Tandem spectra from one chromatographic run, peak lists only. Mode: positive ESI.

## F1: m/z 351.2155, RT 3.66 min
<peaks>
111.016 (0.50)
139.040 (0.45)
149.023 (0.44)
159.126 (0.44)
208.072 (0.48)
235.981 (0.50)
239.295 (0.45)
282.218 (0.49)
349.197 (0.75)
351.214 (1.00)
</peaks>

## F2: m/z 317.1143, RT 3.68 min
<peaks>
97.026 (0.15)
107.048 (0.30)
182.994 (0.17)
185.039 (0.14)
191.121 (0.13)
196.044 (0.16)
249.029 (0.18)
251.094 (0.15)
278.169 (0.15)
317.116 (1.00)
</peaks>

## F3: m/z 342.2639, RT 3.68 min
<peaks>
102.062 (0.28)
123.123 (0.30)
145.049 (0.32)
210.126 (0.27)
251.937 (0.31)
279.102 (0.30)
281.099 (0.28)
340.212 (0.30)
340.293 (0.25)
342.265 (1.00)
</peaks>

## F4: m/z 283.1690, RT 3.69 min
<peaks>
89.060 (0.51)
107.052 (1.00)
121.069 (0.41)
189.129 (0.45)
198.188 (0.35)
213.085 (0.35)
245.195 (0.39)
247.239 (0.39)
261.252 (0.39)
265.144 (0.47)
</peaks>

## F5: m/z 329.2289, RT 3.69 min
<peaks>
106.066 (0.43)
111.021 (0.39)
113.060 (0.40)
169.053 (0.40)
174.076 (0.40)
179.052 (0.41)
215.047 (0.41)
251.094 (0.38)
298.775 (0.49)
329.230 (1.00)
</peaks>

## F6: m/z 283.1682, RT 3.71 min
<peaks>
107.049 (1.00)
109.064 (0.32)
133.060 (0.25)
190.097 (0.27)
211.043 (0.33)
243.237 (0.38)
254.069 (0.26)
261.088 (0.25)
267.174 (0.26)
283.169 (0.32)
</peaks>

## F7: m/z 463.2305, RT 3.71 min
<peaks>
147.080 (0.74)
225.164 (0.72)
281.153 (0.80)
307.170 (0.91)
308.196 (0.73)
349.182 (1.00)
387.124 (0.73)
453.482 (0.74)
455.275 (0.99)
460.565 (0.74)
</peaks>

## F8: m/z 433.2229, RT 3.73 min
<peaks>
107.049 (0.31)
121.067 (0.24)
147.080 (0.21)
300.221 (0.25)
307.165 (1.00)
321.122 (0.24)
349.181 (0.31)
431.219 (0.26)
431.268 (0.25)
433.221 (0.28)
</peaks>

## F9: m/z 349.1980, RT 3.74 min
<peaks>
151.091 (0.23)
169.090 (0.23)
258.149 (0.23)
284.085 (0.30)
287.060 (0.27)
291.162 (0.27)
332.215 (0.26)
337.178 (0.28)
345.249 (0.25)
349.200 (1.00)
</peaks>

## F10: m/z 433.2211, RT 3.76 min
<peaks>
89.059 (0.64)
124.079 (0.63)
299.171 (0.66)
307.169 (0.83)
308.183 (0.94)
309.167 (0.66)
342.199 (0.64)
355.114 (0.69)
419.164 (0.64)
431.224 (1.00)
</peaks>

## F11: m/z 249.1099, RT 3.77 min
<peaks>
136.074 (0.23)
137.058 (0.26)
137.091 (0.23)
151.118 (0.24)
210.114 (0.26)
225.976 (0.26)
227.089 (0.25)
230.130 (0.25)
237.109 (0.25)
249.108 (1.00)
</peaks>

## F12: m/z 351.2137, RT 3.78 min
<peaks>
129.055 (0.38)
133.106 (0.30)
158.107 (0.26)
233.786 (0.33)
240.145 (0.27)
271.188 (0.27)
303.105 (0.31)
332.211 (0.31)
349.198 (0.53)
351.211 (1.00)
</peaks>

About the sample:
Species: Homo sapiens
MS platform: maXis
Material: hand skin swab
Clinical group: healthy
Extract: ethanol-water (1:1)
Method: C18 reverse phase, ESI positive, maXis
Project: Trace detection of skin molecules on objects Volunteers 1-11 MS/MS Data
Repository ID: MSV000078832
